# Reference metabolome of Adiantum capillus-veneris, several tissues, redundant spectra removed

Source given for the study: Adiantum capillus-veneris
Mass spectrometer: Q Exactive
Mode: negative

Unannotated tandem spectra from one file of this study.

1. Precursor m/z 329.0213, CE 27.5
187.0097:999 159.0149:640 59.0138:417 201.0253:155 170.9784:110 117.0045:80 188.0083:70 143.0201:50 274.9937:44 168.9993:43 160.0161:41 329.0229:25

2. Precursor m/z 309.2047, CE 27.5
227.2016:999 59.0138:243 96.9601:243 309.2052:155 228.2049:71 209.1550:55 151.0762:43 152.0836:34 79.9572:29 151.0400:26

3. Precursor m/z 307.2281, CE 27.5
307.2277:999 59.0138:6

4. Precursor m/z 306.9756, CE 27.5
61.9883:999 164.9639:661 206.9744:266 306.9753:194 165.9647:26

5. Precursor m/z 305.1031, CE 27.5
273.0768:999 208.0379:954 245.0821:917 305.1076:888 277.1090:773 148.0167:687 135.0091:676 177.0192:645 121.0295:610 133.0298:582 162.0319:509 104.0267:431 207.0294:429 209.1187:379 176.0120:364 161.0241:334 149.0240:332 217.0865:330 179.0349:324 222.0529:277 190.0268:256 201.0915:223

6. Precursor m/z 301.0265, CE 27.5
159.0149:999 59.0138:926 301.0266:468 201.0255:242 115.0252:119 117.0044:78 160.0162:58 259.0157:34 157.0358:25

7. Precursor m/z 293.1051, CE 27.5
293.1057:999 96.9601:852 134.0374:655 178.0270:220 135.0454:199 177.0194:85 179.0349:80 133.0295:56 249.1129:56 137.0245:55 151.0401:39 97.0657:32 231.1023:28 275.0925:26 109.0294:25 150.0317:22

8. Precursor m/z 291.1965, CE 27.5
291.1965:999 73.0294:550

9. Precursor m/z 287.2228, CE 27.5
59.0138:999 287.2203:582 96.9600:55 269.2101:21

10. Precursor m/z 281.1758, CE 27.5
83.0502:999 281.1736:699 59.0138:578 153.1286:380 127.0402:272 129.0558:210 263.1650:183 219.1756:176 141.0555:149 97.0657:146 69.0344:133 111.0449:131 237.1849:131 81.0344:113 201.1645:110 79.9574:102 71.0137:81 93.0344:80 85.0292:63 108.0578:59 137.0242:59 95.0501:58

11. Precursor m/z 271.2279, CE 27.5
59.0138:999 271.2277:606

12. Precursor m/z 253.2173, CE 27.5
253.2166:999 69.8220:524 59.0138:294 74.6607:158 103.1824:152 128.5413:146 227.5220:145 191.8412:140 81.8615:134
